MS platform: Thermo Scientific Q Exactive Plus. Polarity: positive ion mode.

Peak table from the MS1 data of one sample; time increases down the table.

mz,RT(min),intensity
548.3262,10.65,6.0e5
772.4818,10.65,5.7e5
482.2281,10.66,1.2e6
541.3085,10.67,2.5e6
576.6093,10.67,2.5e6
532.7954,10.67,1.3e6
570.3116,10.67,1.0e6
195.1378,10.67,8.7e5
577.1112,10.67,7.5e5
524.2822,10.67,6.4e5
230.1751,10.67,6.4e5
585.3583,10.67,6.2e5
582.3576,10.69,3.4e6
590.8706,10.69,3.2e6
578.1011,10.69,2.9e6
586.6141,10.69,2.7e6
586.3631,10.69,2.7e6
590.6200,10.69,2.7e6
582.1069,10.69,2.7e6
598.8347,10.69,2.4e6
577.8499,10.69,2.4e6
590.3215,10.69,1.5e6
591.0338,10.69,1.1e6
572.3529,10.69,1.0e6
271.0600,10.69,9.9e5
568.0963,10.69,9.6e5
572.1022,10.69,9.5e5
559.5832,10.69,8.6e5
563.5890,10.69,8.4e5
582.8589,10.69,8.4e5
563.8401,10.69,8.3e5
559.3325,10.69,8.1e5
578.6028,10.69,7.8e5
462.6823,10.69,6.6e5
466.0875,10.69,6.4e5
462.4815,10.69,6.4e5
465.8869,10.69,6.2e5
466.2882,10.69,5.8e5
469.2921,10.69,5.2e5
579.6830,10.69,5.2e5
163.0389,10.71,2.4e6
589.1074,10.71,1.9e6
593.1132,10.71,1.8e6
588.8564,10.71,1.7e6
598.1222,10.71,8.0e5
589.6091,10.71,6.4e5
570.5900,10.71,6.3e5
478.2981,10.71,6.1e5
488.9149,10.71,5.7e5
462.2330,10.73,3.5e6
601.8772,10.73,2.5e6
587.6159,10.73,2.4e6
597.6206,10.73,2.3e6
593.3641,10.73,2.3e6
601.6264,10.73,2.2e6
587.3650,10.73,2.2e6
606.6351,10.73,2.0e6
597.3698,10.73,1.8e6
488.5140,10.73,1.4e6
488.3134,10.73,1.1e6
488.7147,10.73,1.1e6
574.8465,10.73,9.2e5
474.8928,10.73,8.9e5
579.1030,10.73,8.5e5
605.7090,10.73,8.1e5
574.5956,10.73,8.1e5
583.3598,10.73,8.0e5
588.1177,10.73,7.8e5
471.2872,10.73,7.4e5
471.4875,10.73,7.1e5
474.6921,10.73,6.9e5
475.0935,10.73,6.3e5
570.3394,10.73,6.1e5
583.6102,10.73,5.9e5
569.0968,10.73,5.9e5
478.0977,10.73,5.8e5
485.1087,10.73,5.7e5
481.5028,10.73,5.7e5
445.2065,10.73,5.5e5
471.6881,10.73,5.3e5
592.3245,10.74,9.7e5
497.3192,10.75,2.7e6
563.3219,10.75,2.5e6
608.6271,10.75,2.3e6
620.8477,10.75,2.3e6
612.8838,10.75,2.3e6
604.3706,10.75,2.1e6
598.6223,10.75,2.1e6
497.1185,10.75,2.1e6
617.6419,10.75,2.1e6
612.6331,10.75,2.0e6
497.5197,10.75,1.8e6
600.1139,10.75,1.8e6
604.1198,10.75,1.7e6
608.3760,10.75,1.7e6
599.8626,10.75,1.5e6
612.3346,10.75,1.2e6
554.8087,10.75,1.0e6
483.4974,10.75,9.7e5
493.9139,10.75,9.6e5
483.6980,10.75,9.5e5
480.2926,10.75,9.3e5
497.7203,10.75,9.1e5
490.5086,10.75,8.9e5
493.7132,10.75,8.4e5
483.8987,10.75,8.4e5
494.1145,10.75,8.0e5
480.0921,10.75,7.9e5
604.8719,10.75,7.5e5
590.1092,10.75,7.3e5
486.9027,10.75,7.3e5
609.1287,10.75,7.2e5
594.1153,10.75,7.0e5
490.3080,10.75,7.0e5
599.1239,10.75,7.0e5
480.4933,10.75,6.5e5
581.3475,10.75,6.2e5
490.7092,10.75,6.0e5
487.3038,10.75,5.4e5
585.8535,10.75,5.2e5
487.1034,10.77,8.0e5
589.8589,10.77,6.6e5
609.3282,10.77,6.0e5
585.6022,10.77,5.9e5
581.5963,10.77,5.7e5
620.7189,10.78,5.2e5
406.2948,10.78,5.1e5
628.1468,10.79,4.1e6
506.1244,10.79,3.4e6
627.8960,10.79,3.3e6
505.9237,10.79,2.8e6
506.3248,10.79,2.6e6
623.8903,10.79,2.0e6
615.3771,10.79,2.0e6
619.6336,10.79,1.8e6
609.6289,10.79,1.8e6
623.6394,10.79,1.8e6
442.3159,10.79,1.6e6
611.1205,10.79,1.6e6
609.3785,10.79,1.5e6
619.3830,10.79,1.5e6
615.1261,10.79,1.5e6
610.8694,10.79,1.4e6
502.7189,10.79,1.3e6
495.9084,10.79,1.2e6
506.5254,10.79,1.2e6
492.5031,10.79,1.2e6
489.0980,10.79,1.1e6
371.2579,10.79,1.1e6
488.8973,10.79,1.1e6
502.5183,10.79,9.8e5
502.9196,10.79,9.6e5
489.2987,10.79,9.5e5
492.7037,10.79,9.0e5
492.3024,10.79,8.8e5
499.3135,10.79,8.6e5
499.1130,10.79,7.7e5
496.1091,10.79,7.6e5
499.5142,10.79,7.6e5
495.7079,10.79,7.2e5
596.8592,10.79,7.0e5
605.1216,10.79,6.9e5
624.3923,10.79,6.8e5
601.1160,10.79,6.7e5
489.4992,10.79,6.3e5
605.3728,10.79,6.3e5
596.6089,10.79,6.0e5
389.2683,10.79,5.6e5
615.8787,10.79,5.5e5
506.7263,10.79,5.4e5
610.1306,10.79,5.1e5
592.6026,10.79,5.0e5
614.3376,10.81,7.4e5
642.8607,10.82,1.7e6
634.3475,10.82,1.1e6
585.8360,10.82,1.0e6
576.8217,10.82,7.8e5
480.8034,10.82,5.3e5
626.8851,10.82,5.1e5
568.3083,10.82,4.9e5
514.9295,10.83,3.9e6
639.1534,10.83,3.1e6
514.7290,10.83,2.8e6
515.1301,10.83,2.6e6
638.9026,10.83,2.5e6
515.3306,10.83,1.5e6
511.5243,10.83,1.4e6
626.3837,10.83,1.4e6
501.3083,10.83,1.4e6
620.6353,10.83,1.4e6
620.3847,10.83,1.3e6
504.7137,10.83,1.3e6
622.1269,10.83,1.3e6
497.9033,10.83,1.2e6
634.8968,10.83,1.2e6
498.1037,10.83,1.2e6
621.8758,10.83,1.2e6
626.1329,10.83,1.1e6
630.6404,10.83,1.1e6
497.7024,10.83,1.1e6
